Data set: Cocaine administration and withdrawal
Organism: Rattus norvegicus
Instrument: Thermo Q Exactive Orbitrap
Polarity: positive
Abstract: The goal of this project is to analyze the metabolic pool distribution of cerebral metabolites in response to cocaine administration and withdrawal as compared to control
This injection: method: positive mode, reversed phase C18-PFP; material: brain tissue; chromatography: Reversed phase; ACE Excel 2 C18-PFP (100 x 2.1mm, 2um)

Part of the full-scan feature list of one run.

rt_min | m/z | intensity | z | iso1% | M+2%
0.65 | 728.2 | 4.6e4 | - | - | -
0.65 | 203.1 | 4.5e4 | - | - | -
0.65 | 916.4 | 4.5e4 | - | - | -
0.65 | 489.6 | 4.5e4 | - | - | -
0.65 | 837.9 | 4.5e4 | - | - | -
0.65 | 861.9 | 4.4e4 | - | - | -
0.65 | 965.6 | 4.4e4 | - | - | -
0.65 | 652.8 | 4.4e4 | - | - | -
0.65 | 690.4 | 4.3e4 | - | - | -
0.65 | 869.9 | 4.3e4 | - | - | -
0.65 | 826.1 | 4.2e4 | - | - | -
0.65 | 874.7 | 4.2e4 | - | - | -
0.65 | 695.0 | 4.1e4 | - | - | -
0.65 | 940.6 | 4.1e4 | - | - | -
0.65 | 750.2 | 4.0e4 | - | - | -
0.65 | 676.3 | 4.0e4 | - | - | -
0.65 | 697.8 | 3.9e4 | - | - | -
0.65 | 549.8 | 3.9e4 | - | - | -
0.65 | 956.5 | 3.8e4 | - | - | -
0.65 | 786.6 | 3.7e4 | - | - | -
0.65 | 782.8 | 3.7e4 | - | - | -
0.65 | 710.9 | 3.5e4 | - | - | -
0.65 | 934.1 | 3.5e4 | - | - | -
0.65 | 553.9 | 3.4e4 | - | - | -
0.65 | 378.7 | 3.4e4 | - | - | -
0.65 | 833.1 | 3.4e4 | - | - | -
0.65 | 515.1 | 3.3e4 | - | - | -
0.65 | 720.9 | 2.9e4 | - | - | -
0.65 | 615.7 | 2.8e4 | - | - | -
0.65 | 680.1 | 2.6e4 | - | - | -
0.65 | 516.2 | 2.6e4 | - | - | -
0.65 | 573.1 | 2.6e4 | - | - | -
0.65 | 670.8 | 2.5e4 | - | - | -
0.65 | 337.2 | 1.1e5 | - | - | -
0.65 | 201.2 | 5.4e4 | - | - | -
0.65 | 985.2 | 5.3e4 | 1 | 80 | -
0.65 | 318.3 | 5.1e4 | - | - | -
0.65 | 616.6 | 4.9e4 | - | - | -
0.65 | 967.8 | 4.7e4 | - | - | -
0.65 | 889.3 | 4.7e4 | 1 | 68 | -
0.65 | 620.7 | 4.4e4 | - | - | -
0.65 | 924.4 | 3.9e4 | - | - | -
0.65 | 978.4 | 3.9e4 | - | - | -
0.65 | 896.0 | 3.8e4 | - | - | -
0.65 | 315.9 | 3.7e4 | - | - | -
0.65 | 895.2 | 3.3e4 | - | - | -
0.65 | 932.9 | 3.3e4 | - | - | -
0.65 | 666.1 | 3.2e4 | - | - | -
0.65 | 656.1 | 3.2e4 | - | - | -
0.65 | 581.6 | 2.8e4 | - | - | -
0.65 | 804.6 | 2.6e4 | - | - | -
0.66 | 231.0 | 1.2e5 | - | - | -
0.66 | 325.0 | 9.7e4 | - | - | -
0.66 | 481.9 | 8.8e4 | - | - | -
0.66 | 151.2 | 8.7e4 | - | - | -
0.66 | 607.0 | 8.5e4 | - | - | -
0.66 | 555.8 | 8.2e4 | 1 | 34 | -
0.66 | 238.1 | 7.0e4 | 1 | 22 | -
0.66 | 340.0 | 6.9e4 | - | - | -
0.66 | 821.8 | 6.7e4 | - | - | -
0.66 | 680.8 | 6.6e4 | - | - | -
0.66 | 433.7 | 6.1e4 | - | - | -
0.66 | 465.9 | 5.6e4 | - | - | -
0.66 | 948.1 | 5.4e4 | - | - | -
0.66 | 590.9 | 5.2e4 | - | - | -
0.66 | 770.6 | 4.9e4 | - | - | -
0.66 | 799.6 | 4.2e4 | - | - | -
0.66 | 806.3 | 4.1e4 | - | - | -
0.66 | 464.8 | 4.1e4 | - | - | -
0.66 | 859.0 | 4.1e4 | - | - | -
0.66 | 873.1 | 3.8e4 | - | - | -
0.66 | 558.3 | 3.7e4 | - | - | -
0.66 | 826.9 | 3.6e4 | - | - | -
0.66 | 878.2 | 3.5e4 | - | - | -
0.66 | 810.5 | 3.3e4 | - | - | -
0.66 | 657.8 | 3.3e4 | - | - | -
0.66 | 600.7 | 3.2e4 | - | - | -
0.66 | 340.9 | 9.6e4 | - | - | -
0.66 | 245.0 | 7.1e4 | - | - | -
0.66 | 143.2 | 5.7e4 | - | - | -
0.66 | 285.1 | 4.7e4 | - | - | -
0.66 | 428.2 | 4.5e4 | - | - | -
0.66 | 571.0 | 4.3e4 | - | - | -
0.66 | 973.0 | 3.8e4 | - | - | -
0.66 | 788.1 | 2.8e4 | - | - | -
0.66 | 263.1 | 2.6e4 | - | - | -
0.67 | 276.3 | 1.2e5 | - | - | -
0.67 | 330.9 | 7.6e4 | - | - | -
0.67 | 273.0 | 1.2e5 | - | - | -
0.67 | 306.2 | 8.2e4 | - | - | -
0.67 | 130.3 | 5.9e4 | - | - | -
0.67 | 294.2 | 5.8e4 | - | - | -
0.67 | 236.7 | 3.9e4 | - | - | -
0.67 | 288.9 | 2.8e4 | - | - | -
0.67 | 84.2 | 2.7e4 | - | - | -
0.68 | 291.2 | 1.2e5 | - | - | -
0.68 | 299.8 | 1.2e5 | - | - | -
0.68 | 320.9 | 2.7e4 | - | - | -
0.68 | 112.2 | 2.6e4 | - | - | -
0.69 | 226.1 | 4.7e4 | - | - | -
0.69 | 225.4 | 2.5e4 | - | - | -
0.69 | 357.0 | 1.2e5 | 1 | 27 | 25
0.69 | 181.0 | 1.0e5 | - | - | -
0.69 | 332.1 | 6.3e4 | - | - | -
0.69 | 333.0 | 3.7e4 | - | - | -
0.70 | 188.0 | 1.2e5 | - | - | -
0.70 | 367.8 | 1.1e5 | 1 | 25 | 17
0.70 | 187.2 | 8.5e4 | - | - | -
0.70 | 481.9 | 7.5e4 | 1 | 21 | -
0.70 | 349.1 | 7.3e4 | - | - | -
0.70 | 378.1 | 6.0e4 | - | - | -
0.70 | 319.9 | 5.6e4 | - | - | -
0.70 | 339.1 | 4.8e4 | - | - | -
0.70 | 360.9 | 4.7e4 | - | - | -
0.70 | 220.1 | 4.5e4 | - | - | -
0.70 | 343.9 | 4.2e4 | - | - | -
0.70 | 309.2 | 3.6e4 | - | - | -
0.70 | 337.9 | 2.5e4 | - | - | -
0.71 | 472.7 | 1.2e5 | 1 | 26 | 13
0.71 | 260.1 | 1.1e5 | - | - | -
0.71 | 376.7 | 9.4e4 | - | - | -
0.71 | 352.9 | 7.5e4 | - | - | -
0.71 | 458.7 | 6.1e4 | - | - | -
0.71 | 201.2 | 6.1e4 | - | - | -
0.71 | 268.1 | 5.1e4 | - | - | -
0.71 | 233.0 | 4.8e4 | - | - | -
0.71 | 472.0 | 4.6e4 | - | - | -
0.71 | 374.2 | 3.4e4 | - | - | -
0.71 | 183.1 | 3.1e4 | - | - | -
0.71 | 464.4 | 2.7e4 | - | - | -
0.71 | 159.1 | 9.9e4 | - | - | -
0.71 | 383.9 | 7.8e4 | 1 | 18 | -
0.71 | 432.7 | 7.3e4 | - | - | -
0.71 | 304.2 | 5.9e4 | - | - | -
0.71 | 529.9 | 5.7e4 | 1 | 53 | -
0.71 | 522.6 | 4.7e4 | - | - | -
0.71 | 490.0 | 4.5e4 | 1 | 18 | -
0.71 | 344.9 | 3.0e4 | - | - | -
0.72 | 261.0 | 8.5e4 | - | - | -
0.72 | 103.3 | 5.0e4 | - | - | -
0.72 | 489.2 | 5.0e4 | - | - | -
0.72 | 129.2 | 4.4e4 | - | - | -
0.72 | 324.4 | 3.7e4 | - | - | -
0.72 | 223.1 | 3.7e4 | - | - | -
0.72 | 627.0 | 3.1e4 | - | - | -
0.72 | 423.0 | 2.9e4 | - | - | -
0.72 | 447.0 | 2.8e4 | - | - | -
0.72 | 506.9 | 2.6e4 | - | - | -
0.73 | 196.0 | 9.5e4 | - | - | -
0.73 | 282.9 | 8.4e4 | - | - | -
0.73 | 264.9 | 7.2e4 | - | - | -
0.73 | 796.8 | 6.6e4 | 1 | 32 | -
0.73 | 701.8 | 6.2e4 | 1 | 30 | 21
0.73 | 774.7 | 6.0e4 | - | - | -
0.73 | 528.9 | 5.2e4 | - | - | -
0.73 | 262.1 | 4.3e4 | - | - | -
0.73 | 182.1 | 4.2e4 | - | - | -
0.73 | 881.7 | 4.1e4 | 1 | 39 | -
0.73 | 402.9 | 3.3e4 | - | - | -
0.73 | 290.9 | 3.0e4 | - | - | -
0.73 | 455.0 | 9.9e4 | - | - | -
0.73 | 328.2 | 6.5e4 | - | - | -
0.73 | 270.9 | 6.4e4 | - | - | -
0.73 | 272.2 | 6.4e4 | - | - | -
0.73 | 684.2 | 6.2e4 | - | - | -
0.73 | 612.6 | 4.7e4 | - | - | -
0.73 | 612.0 | 4.1e4 | - | - | -
0.73 | 978.1 | 4.0e4 | - | - | -
0.73 | 698.9 | 3.4e4 | - | - | -
0.73 | 699.8 | 3.4e4 | - | - | -
0.73 | 454.0 | 3.2e4 | - | - | -
0.73 | 284.0 | 2.9e4 | - | - | -
0.73 | 434.8 | 2.9e4 | - | - | -
0.73 | 795.7 | 2.8e4 | - | - | -
0.74 | 446.0 | 5.7e4 | - | - | -
0.75 | 176.1 | 8.2e4 | - | - | -
0.75 | 213.9 | 8.2e4 | 1 | 18 | -
0.75 | 177.1 | 4.4e4 | - | - | -
0.75 | 302.9 | 3.4e4 | - | - | -
0.75 | 287.9 | 1.2e5 | - | - | -
0.75 | 207.1 | 1.1e5 | - | - | -
0.75 | 336.9 | 8.8e4 | - | - | -
0.75 | 213.1 | 3.8e4 | - | - | -
0.76 | 944.4 | 3.6e4 | 1 | 61 | 22
0.77 | 301.9 | 5.2e4 | - | - | -
0.77 | 342.4 | 5.0e4 | - | - | -
0.77 | 700.4 | 2.9e4 | - | - | -
0.78 | 238.1 | 7.2e4 | 1 | 24 | -
0.78 | 676.8 | 5.3e4 | - | - | -
0.78 | 161.2 | 5.2e4 | - | - | -
0.78 | 220.2 | 4.7e4 | - | - | -
0.78 | 450.3 | 2.9e4 | - | - | -
0.78 | 278.1 | 2.7e4 | - | - | -
0.79 | 247.1 | 7.7e4 | - | - | -
0.79 | 369.7 | 6.0e4 | - | - | -
0.79 | 235.2 | 5.9e4 | 1 | 20 | -
0.79 | 266.1 | 5.6e4 | - | - | -
0.79 | 189.3 | 4.0e4 | - | - | -
0.79 | 606.1 | 3.6e4 | - | - | -
0.79 | 450.7 | 3.6e4 | - | - | -
0.79 | 137.2 | 3.4e4 | - | - | -
0.79 | 155.1 | 3.1e4 | - | - | -
0.79 | 596.8 | 2.8e4 | 1 | 54 | 25
0.79 | 277.2 | 2.7e4 | - | - | -
0.80 | 276.2 | 3.6e4 | - | - | -
0.80 | 113.1 | 3.0e4 | - | - | -
0.80 | 524.8 | 6.8e4 | - | - | -
0.81 | 428.7 | 9.2e4 | 1 | 15 | -
0.81 | 775.7 | 8.5e4 | 1 | 25 | -
0.81 | 856.4 | 6.5e4 | - | - | -
0.82 | 776.1 | 6.5e4 | - | - | -
0.82 | 184.4 | 5.9e4 | - | - | -
0.82 | 757.8 | 5.7e4 | - | - | -
0.82 | 678.8 | 7.6e4 | 1 | 27 | 5
0.82 | 311.2 | 2.7e4 | - | - | -
0.82 | 990.6 | 2.7e4 | - | - | -
0.83 | 203.1 | 9.2e4 | - | - | -
0.83 | 325.0 | 7.2e4 | - | - | -
0.83 | 486.0 | 6.5e4 | - | - | -
0.83 | 503.5 | 3.2e4 | - | - | -
0.83 | 577.2 | 3.2e4 | 1 | 33 | -
0.84 | 168.1 | 8.8e4 | - | - | -
0.84 | 503.9 | 6.6e4 | - | - | -
0.84 | 809.9 | 5.7e4 | 1 | 34 | 24
0.84 | 473.1 | 3.4e4 | 1 | 14 | -
0.86 | 123.1 | 8.2e4 | - | - | -
0.86 | 212.2 | 5.7e4 | - | - | -
0.87 | 295.1 | 4.1e4 | 1 | 32 | -
0.87 | 196.1 | 3.8e4 | - | - | -
0.87 | 391.1 | 2.6e4 | - | - | -
0.88 | 162.3 | 3.9e4 | - | - | -
0.89 | 130.2 | 8.4e4 | - | - | -
0.89 | 351.2 | 5.0e4 | 1 | 33 | -
0.89 | 228.2 | 1.1e5 | 1 | 20 | -
0.89 | 129.2 | 1.0e5 | - | - | -
0.89 | 648.8 | 9.7e4 | - | - | -
0.89 | 764.8 | 9.0e4 | 1 | 38 | 12
0.89 | 135.1 | 8.2e4 | - | - | -
0.89 | 764.1 | 3.4e4 | - | - | -
0.89 | 251.1 | 2.6e4 | - | - | -
0.90 | 720.0 | 2.6e4 | - | - | -
0.91 | 267.2 | 6.4e4 | 1 | 21 | -
0.91 | 143.2 | 5.1e4 | - | - | -
0.91 | 219.2 | 4.4e4 | - | - | -
0.91 | 337.1 | 2.6e4 | 1 | 21 | -
0.92 | 249.1 | 1.0e5 | 1 | 21 | -
0.92 | 212.2 | 3.6e4 | - | - | -
0.93 | 514.9 | 3.2e4 | 1 | 12 | 17
0.94 | 148.1 | 7.3e4 | - | - | -
0.94 | 167.1 | 4.1e4 | - | - | -
0.94 | 391.1 | 3.8e4 | 1 | 20 | -
0.94 | 231.1 | 3.7e4 | - | - | -
0.94 | 194.2 | 3.5e4 | - | - | -
0.94 | 224.1 | 3.2e4 | - | - | -
0.94 | 257.1 | 1.2e5 | 1 | 15 | -
0.94 | 141.1 | 5.9e4 | - | - | -
0.94 | 256.2 | 4.6e4 | - | - | -
0.94 | 348.2 | 4.4e4 | 1 | 15 | -
0.95 | 154.1 | 6.5e4 | - | - | -
0.95 | 277.2 | 5.9e4 | - | - | -
0.95 | 648.8 | 5.2e4 | 1 | 28 | 7
0.95 | 720.0 | 3.4e4 | 1 | 19 | -
0.96 | 207.1 | 9.3e4 | 1 | 18 | -
0.96 | 247.2 | 3.8e4 | - | - | -
0.96 | 456.0 | 3.0e4 | - | - | -
0.96 | 534.1 | 6.3e4 | 1 | 20 | -
0.96 | 209.2 | 5.5e4 | - | - | -
0.96 | 285.9 | 4.1e4 | 1 | 29 | -
0.97 | 177.9 | 1.2e5 | - | - | -
0.97 | 248.1 | 2.7e4 | - | - | -
0.98 | 487.0 | 8.3e4 | - | - | -
0.98 | 305.0 | 3.7e4 | - | - | -
1.00 | 425.0 | 5.7e4 | - | - | -
1.00 | 666.5 | 3.3e4 | - | - | -
1.01 | 265.1 | 8.3e4 | 1 | 17 | -
1.01 | 212.1 | 7.8e4 | 1 | 22 | -
1.01 | 195.0 | 4.1e4 | - | - | -
1.01 | 233.0 | 2.7e4 | - | - | -
1.01 | 946.1 | 1.2e5 | 1 | 35 | 13
1.01 | 157.2 | 4.6e4 | - | - | -
1.01 | 242.6 | 4.3e4 | - | - | -
1.02 | 219.2 | 6.5e4 | - | - | -
1.02 | 838.2 | 3.5e4 | 1 | 26 | -
1.02 | 837.3 | 3.2e4 | - | - | -
1.03 | 882.0 | 4.2e4 | 1 | 40 | -
1.03 | 927.0 | 3.9e4 | - | - | -
1.03 | 487.7 | 3.8e4 | - | - | -
1.03 | 148.1 | 1.0e5 | - | - | -
1.03 | 180.1 | 4.5e4 | - | - | -
1.03 | 188.0 | 2.9e4 | - | - | -
1.03 | 855.5 | 2.6e4 | - | - | -
1.04 | 114.2 | 8.6e4 | - | - | -
1.04 | 205.2 | 6.1e4 | - | - | -
1.04 | 166.2 | 3.4e4 | - | - | -
1.04 | 152.2 | 3.4e4 | - | - | -
1.04 | 143.2 | 2.9e4 | - | - | -
1.04 | 162.2 | 2.8e4 | - | - | -
1.04 | 225.0 | 2.6e4 | - | - | -
1.05 | 245.1 | 1.1e5 | - | - | -
1.05 | 144.3 | 3.2e4 | - | - | -
1.05 | 811.0 | 7.7e4 | - | - | -
1.05 | 648.8 | 2.9e4 | - | - | -
1.05 | 990.5 | 2.6e4 | - | - | -
1.06 | 641.7 | 7.3e4 | - | - | -
1.06 | 856.2 | 4.6e4 | 1 | 39 | -
1.06 | 454.2 | 3.7e4 | 1 | 29 | -
1.06 | 247.1 | 3.6e4 | - | - | -
1.06 | 926.7 | 3.4e4 | - | - | -
1.06 | 666.8 | 2.7e4 | - | - | -
1.07 | 227.5 | 4.7e4 | - | - | -
1.07 | 810.6 | 4.5e4 | - | - | -
1.07 | 182.0 | 2.9e4 | - | - | -
1.08 | 845.2 | 5.1e4 | - | - | -
1.08 | 167.1 | 4.5e4 | - | - | -
1.08 | 168.1 | 7.8e4 | - | - | -
1.08 | 204.2 | 4.9e4 | - | - | -
1.09 | 203.1 | 8.7e4 | - | - | -
1.09 | 192.1 | 7.3e4 | - | - | -
1.09 | 261.8 | 6.0e4 | - | - | -
1.09 | 229.9 | 5.0e4 | 1 | 26 | 17
1.10 | 997.3 | 7.1e4 | - | - | -
1.10 | 921.6 | 4.2e4 | 1 | 25 | -
1.10 | 108.3 | 4.0e4 | - | - | -
1.11 | 186.1 | 1.1e5 | - | - | -
1.11 | 91.2 | 9.1e4 | - | - | -
1.11 | 371.1 | 4.5e4 | - | - | -
1.11 | 109.2 | 3.9e4 | - | - | -
1.11 | 417.2 | 3.8e4 | - | - | -
1.11 | 852.4 | 2.7e4 | - | - | -
1.11 | 352.9 | 8.4e4 | 1 | 28 | 12
1.11 | 261.0 | 6.9e4 | - | - | -
1.11 | 933.9 | 5.2e4 | - | - | -
1.11 | 838.8 | 4.4e4 | - | - | -
1.11 | 503.4 | 4.3e4 | - | - | -
1.11 | 932.6 | 3.6e4 | - | - | -
1.11 | 369.5 | 3.0e4 | - | - | -
1.11 | 521.3 | 3.0e4 | - | - | -
1.11 | 918.9 | 2.7e4 | - | - | -
1.12 | 176.1 | 1.2e5 | - | - | -
1.12 | 839.5 | 6.1e4 | - | - | -
1.12 | 924.8 | 5.3e4 | 1 | 50 | -
1.12 | 841.4 | 4.9e4 | 1 | 11 | 26
1.12 | 981.1 | 3.3e4 | - | - | -
1.12 | 201.0 | 3.2e4 | - | - | -
1.12 | 327.7 | 8.9e4 | 1 | 11 | -
1.12 | 924.2 | 4.1e4 | - | - | -
1.12 | 756.7 | 2.6e4 | 1 | 30 | -
1.13 | 656.0 | 1.1e5 | - | - | -
1.13 | 107.2 | 8.4e4 | - | - | -
1.13 | 136.2 | 5.8e4 | - | - | -
1.13 | 909.1 | 5.2e4 | 1 | 50 | -
1.13 | 916.6 | 4.8e4 | - | - | -
1.13 | 908.0 | 4.7e4 | - | - | -
1.13 | 823.1 | 4.5e4 | - | - | -
1.13 | 823.9 | 3.9e4 | 1 | 80 | -
1.13 | 900.1 | 3.4e4 | - | - | -
1.13 | 901.2 | 3.1e4 | - | - | -
1.13 | 320.8 | 2.9e4 | - | - | -
1.14 | 304.0 | 5.4e4 | - | - | -
1.14 | 984.0 | 5.0e4 | - | - | -
1.14 | 487.6 | 5.0e4 | - | - | -
1.14 | 213.0 | 4.4e4 | - | - | -
1.14 | 999.7 | 3.1e4 | - | - | -
1.14 | 657.7 | 2.8e4 | - | - | -
1.14 | 982.3 | 6.8e4 | 1 | 39 | -
1.14 | 898.4 | 4.5e4 | - | - | -
1.14 | 298.8 | 4.5e4 | - | - | -
1.14 | 814.3 | 3.5e4 | - | - | -
1.14 | 973.1 | 3.3e4 | 1 | 58 | -
1.14 | 324.5 | 2.7e4 | - | - | -
1.15 | 297.6 | 1.2e5 | - | - | -
1.15 | 300.1 | 5.0e4 | - | - | -
1.15 | 289.0 | 4.1e4 | 1 | 17 | -
1.15 | 972.6 | 2.9e4 | - | - | -
1.15 | 131.1 | 1.1e5 | - | - | -
1.15 | 316.9 | 9.7e4 | 1 | 22 | -
1.15 | 261.1 | 8.4e4 | - | - | -
1.15 | 286.0 | 6.3e4 | 1 | 25 | -
1.15 | 215.2 | 4.7e4 | - | - | -
1.15 | 333.2 | 4.0e4 | - | - | -
1.15 | 350.1 | 3.3e4 | - | - | -
1.15 | 454.2 | 2.8e4 | - | - | -
1.16 | 247.2 | 1.2e5 | 1 | 23 | 7
1.16 | 250.1 | 9.4e4 | 1 | 24 | -
1.16 | 258.1 | 6.7e4 | - | - | -
1.16 | 415.7 | 5.8e4 | 1 | 23 | -
1.16 | 262.1 | 5.3e4 | - | - | -
1.16 | 273.0 | 3.7e4 | 1 | 24 | -
1.16 | 296.8 | 2.9e4 | - | - | -
1.16 | 275.2 | 2.6e4 | - | - | -
1.16 | 452.7 | 2.6e4 | - | - | -
1.16 | 375.4 | 2.5e4 | - | - | -
1.17 | 224.1 | 6.2e4 | - | - | -
1.17 | 113.2 | 6.2e4 | - | - | -
1.17 | 189.1 | 4.0e4 | - | - | -
1.17 | 235.9 | 2.9e4 | - | - | -
1.17 | 211.1 | 2.6e4 | - | - | -
1.17 | 194.9 | 6.7e4 | - | - | -
1.17 | 216.1 | 2.7e4 | - | - | -
1.18 | 80.3 | 8.2e4 | - | - | -
